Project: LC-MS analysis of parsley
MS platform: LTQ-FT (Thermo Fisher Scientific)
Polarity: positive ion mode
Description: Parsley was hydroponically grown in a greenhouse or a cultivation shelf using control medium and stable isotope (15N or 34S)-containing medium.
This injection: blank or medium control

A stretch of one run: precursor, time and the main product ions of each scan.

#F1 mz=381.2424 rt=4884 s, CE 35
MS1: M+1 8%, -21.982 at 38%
321.2407  2%, 323.2674  3%, 363.2710  100%, 371.7126  2%

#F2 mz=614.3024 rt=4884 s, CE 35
190.1196  10%, 331.3528  10%, 367.1735  10%, 443.4124  12%, 457.0060  10%, 465.7030  14%, 485.2043  16%, 494.6859  11%, 514.3738  13%, 525.2444  9%, 526.8530  11%, 538.1817  9%, 553.0948  11%, 555.3594  19%, 567.5797  16%, 568.5054  16%, 572.8671  19%, 584.6573  11%, 586.2535  11%, 593.1889  16%, 595.3953  59%, 596.3307  100%

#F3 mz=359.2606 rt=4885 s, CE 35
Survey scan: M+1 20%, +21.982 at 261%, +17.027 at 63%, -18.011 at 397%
251.3003  9%, 314.3749  4%, 323.2833  7%, 340.4145  46%, 341.3455  100%

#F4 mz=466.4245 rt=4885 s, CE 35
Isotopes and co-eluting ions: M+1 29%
366.3588  100%, 410.4301  6%, 425.1809  3%, 448.2396  4%, 449.3022  3%

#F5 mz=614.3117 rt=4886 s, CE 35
215.0391  14%, 311.1537  22%, 393.3505  13%, 425.3275  13%, 434.4137  21%, 443.2689  15%, 453.3521  13%, 491.3450  21%, 510.6527  14%, 514.0329  13%, 520.9178  14%, 543.8099  20%, 547.5640  14%, 553.0669  20%, 566.9740  36%, 568.1921  67%, 571.4849  22%, 572.4843  26%, 591.5750  19%, 595.5685  96%, 596.4131  100%, 597.2720  20%

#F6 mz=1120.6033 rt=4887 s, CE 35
512.4208  17%, 581.5382  18%, 859.8672  28%, 920.6963  21%, 929.1932  11%, 931.6107  13%, 935.0884  8%, 961.1885  44%, 971.0638  16%, 1076.4761  18%, 1084.6985  14%, 1088.9922  100%

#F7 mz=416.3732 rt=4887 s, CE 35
132.0274  100%, 149.9768  5%, 216.2164  9%, 218.2143  7%, 236.1118  8%, 303.2796  5%, 323.2106  4%, 323.9194  4%, 327.0345  4%, 328.3784  9%, 335.2542  7%, 370.2873  11%, 371.3217  10%, 373.3312  11%, 375.3183  4%, 380.3696  7%, 381.4246  7%, 392.7021  4%, 398.2971  88%, 399.3563  26%, 400.0015  14%, 414.2670  5%

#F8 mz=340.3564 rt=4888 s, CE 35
102.0824  14%, 119.1561  8%, 121.1625  6%, 130.1444  6%, 169.0625  9%, 186.1112  8%, 209.1967  6%, 228.2011  16%, 246.2328  7%, 255.1974  7%, 256.2845  14%, 257.1523  5%, 284.2846  19%, 285.2285  6%, 295.8729  5%, 304.1729  6%, 311.7253  10%, 319.3876  5%, 322.2622  100%, 323.1922  37%, 325.1917  11%, 331.1158  9%

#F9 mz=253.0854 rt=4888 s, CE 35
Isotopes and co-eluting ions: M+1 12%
102.9581  3%, 123.0690  3%, 129.0431  11%, 136.9475  3%, 150.9587  100%, 152.0403  5%, 153.1749  3%, 154.9940  3%, 161.1507  4%, 167.1521  4%, 176.9660  4%, 182.1437  3%, 191.1599  3%, 195.1510  4%, 197.1664  11%, 211.0577  9%, 211.8704  3%, 217.2664  6%, 225.1293  13%, 235.2613  25%, 238.1253  17%, 239.1132  4%

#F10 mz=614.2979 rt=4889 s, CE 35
312.8911  16%, 369.2485  18%, 377.2424  19%, 412.9748  32%, 435.9276  31%, 473.7156  26%, 483.2610  25%, 517.3906  22%, 520.6466  16%, 525.4337  29%, 537.6395  17%, 555.6990  56%, 567.9210  34%, 573.2027  36%, 578.2031  38%, 585.6530  32%, 592.0904  63%, 595.4219  100%, 596.5008  96%, 597.1352  26%, 605.2601  74%, 606.3133  20%

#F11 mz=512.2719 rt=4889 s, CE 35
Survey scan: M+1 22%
266.0590  14%, 301.2784  13%, 309.3395  17%, 325.0870  12%, 337.4073  15%, 342.2753  18%, 364.2470  17%, 396.1908  17%, 406.9385  31%, 423.3663  13%, 435.3805  22%, 454.7869  15%, 470.8913  24%, 475.8841  17%, 477.2042  16%, 485.2943  24%, 488.3627  19%, 493.7189  94%, 494.7001  100%, 495.4167  20%, 502.7466  14%, 503.6744  55%

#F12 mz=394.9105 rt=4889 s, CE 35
195.1622  3%, 215.1730  2%, 218.9752  2%, 223.2322  2%, 249.0993  2%, 267.1763  2%, 270.1779  3%, 281.9317  2%, 295.3273  2%, 301.1707  3%, 311.8456  3%, 335.2832  6%, 341.2840  2%, 348.2840  6%, 349.0996  8%, 353.0283  4%, 365.3359  7%, 366.3440  2%, 377.4333  100%, 385.3037  4%, 386.1247  4%

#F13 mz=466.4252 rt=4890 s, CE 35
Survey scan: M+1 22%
309.3462  26%, 326.2436  16%, 327.3682  6%, 366.3960  100%, 407.2595  2%, 410.4378  5%, 411.3501  3%, 426.0427  3%, 449.2581  6%

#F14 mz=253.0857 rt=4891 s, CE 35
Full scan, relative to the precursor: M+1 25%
103.1234  4%, 105.0879  4%, 129.0623  18%, 150.9863  100%, 152.0549  10%, 157.0351  3%, 161.0368  5%, 165.0629  4%, 167.0505  6%, 169.0512  5%, 179.0736  5%, 183.0668  3%, 185.1072  4%, 191.8571  5%, 195.1561  5%, 196.9638  15%, 207.0634  5%, 211.0800  4%, 217.2440  10%, 224.8327  7%, 235.1523  39%, 238.0619  19%

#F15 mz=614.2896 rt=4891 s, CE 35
278.9057  13%, 312.9565  20%, 421.4010  10%, 423.4463  15%, 451.3060  17%, 504.5988  14%, 509.7925  14%, 513.7410  23%, 556.4451  24%, 561.2388  17%, 567.3989  25%, 568.2831  14%, 573.3640  17%, 579.2837  11%, 581.6404  30%, 587.6258  12%, 589.5411  11%, 591.7963  35%, 595.3788  58%, 596.3368  100%, 597.4250  49%, 602.6367  17%

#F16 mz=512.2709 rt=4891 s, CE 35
164.9240  25%, 167.0526  20%, 237.2703  26%, 242.2588  32%, 263.2686  29%, 380.2697  25%, 386.1749  24%, 390.7623  29%, 395.3494  29%, 447.9087  20%, 451.4547  29%, 463.3868  88%, 465.7703  33%, 467.4097  28%, 476.1778  38%, 477.2114  37%, 479.1317  27%, 483.8348  41%, 491.8546  52%, 493.3959  100%, 494.3638  75%, 495.4407  91%

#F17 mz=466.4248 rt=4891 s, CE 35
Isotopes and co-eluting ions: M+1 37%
309.3240  24%, 310.3297  8%, 326.3041  14%, 327.3998  6%, 366.4086  100%, 367.4201  51%, 410.3141  8%, 426.1007  3%, 449.3882  3%

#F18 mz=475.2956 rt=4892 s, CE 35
282.7197  3%, 363.1572  43%, 390.2487  3%, 419.2456  100%, 429.4986  3%, 456.7839  7%, 457.5535  10%, 458.1760  3%, 465.7768  3%

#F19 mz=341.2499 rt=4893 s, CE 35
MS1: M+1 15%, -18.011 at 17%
121.0064  3%, 135.0831  5%, 147.0029  2%, 149.0441  3%, 245.2492  2%, 247.2463  6%, 305.2353  3%, 323.3293  100%

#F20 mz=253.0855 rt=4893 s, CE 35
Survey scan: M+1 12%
104.9660  3%, 123.0908  6%, 129.0303  14%, 136.9430  3%, 151.0116  100%, 152.0379  7%, 167.0625  6%, 169.1336  4%, 175.0791  4%, 177.1799  4%, 179.1162  6%, 191.1275  3%, 195.1224  3%, 197.1894  10%, 206.9424  3%, 210.2123  5%, 212.0432  3%, 225.1588  14%, 232.0368  5%, 235.2353  23%, 238.0600  28%, 239.0342  4%

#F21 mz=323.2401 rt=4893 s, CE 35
105.0285  12%, 121.0713  9%, 133.0381  8%, 134.9332  12%, 143.1040  10%, 149.1276  10%, 155.0944  10%, 183.1759  21%, 195.1141  8%, 197.1373  12%, 205.2162  20%, 239.1359  9%, 247.2367  24%, 265.2256  9%, 267.1938  9%, 268.2690  17%, 277.1809  10%, 281.2461  15%, 287.2124  11%, 305.2455  100%, 308.3538  13%, 314.8618  11%

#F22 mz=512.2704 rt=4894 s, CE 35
349.1990  16%, 384.4335  15%, 407.6693  16%, 409.4958  16%, 414.3423  20%, 416.8822  18%, 423.4454  23%, 424.7025  37%, 437.2618  19%, 438.5394  15%, 457.8976  17%, 463.3564  20%, 466.2698  26%, 467.2687  46%, 470.8500  28%, 476.5157  31%, 482.3120  28%, 484.2787  20%, 493.3088  68%, 494.5286  100%, 495.3973  37%, 502.8184  16%

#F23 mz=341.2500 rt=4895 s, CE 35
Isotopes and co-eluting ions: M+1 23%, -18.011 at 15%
121.0719  3%, 135.1013  5%, 147.0214  2%, 149.0842  3%, 161.0512  3%, 217.2428  2%, 231.1375  2%, 247.3014  6%, 305.3217  3%, 323.2649  100%

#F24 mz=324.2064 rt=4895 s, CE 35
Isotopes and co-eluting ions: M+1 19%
212.1102  3%, 268.1778  100%

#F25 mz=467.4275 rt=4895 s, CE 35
309.3543  22%, 310.3621  7%, 326.3248  10%, 366.3675  100%, 367.3976  41%, 410.3549  5%, 411.4322  2%, 449.4066  4%

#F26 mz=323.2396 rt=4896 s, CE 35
105.0081  9%, 109.0689  10%, 121.0555  16%, 135.0570  17%, 143.1116  12%, 149.1920  14%, 169.0174  9%, 183.1321  15%, 193.1578  8%, 197.1081  12%, 205.0919  14%, 223.2245  15%, 239.2030  8%, 241.1850  11%, 247.2028  37%, 263.1313  12%, 265.1929  9%, 268.2255  14%, 277.3199  13%, 279.2090  8%, 295.2693  9%, 305.2522  100%

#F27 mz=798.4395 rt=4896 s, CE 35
231.0402  12%, 317.3781  10%, 365.3742  19%, 373.2098  21%, 403.2622  13%, 587.6627  10%, 634.5640  10%, 644.1752  6%, 664.7966  5%, 671.2149  8%, 721.6013  28%, 751.8981  15%, 752.7059  13%, 760.4933  14%, 762.1865  10%, 766.2613  12%, 770.5756  7%, 775.2574  19%, 779.8259  27%, 780.8043  59%, 781.5034  100%, 782.9423  20%

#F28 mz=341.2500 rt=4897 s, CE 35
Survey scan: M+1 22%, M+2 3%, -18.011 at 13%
109.0610  2%, 121.0002  3%, 135.1125  5%, 149.1040  2%, 161.0691  2%, 217.2371  3%, 231.1913  2%, 245.2023  3%, 247.2540  6%, 305.2927  2%, 323.2654  100%

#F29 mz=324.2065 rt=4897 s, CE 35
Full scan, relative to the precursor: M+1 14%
212.1201  4%, 268.1729  100%

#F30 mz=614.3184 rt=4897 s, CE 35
223.2210  17%, 374.2956  13%, 381.2615  10%, 385.3403  14%, 397.3176  11%, 423.2637  23%, 425.3990  11%, 445.1418  11%, 479.7269  9%, 497.1577  10%, 498.3326  9%, 529.1234  15%, 553.3151  15%, 554.5839  17%, 565.5375  25%, 568.3928  16%, 570.4543  11%, 591.9521  11%, 595.4821  76%, 596.4089  100%, 597.3904  26%, 600.3383  10%
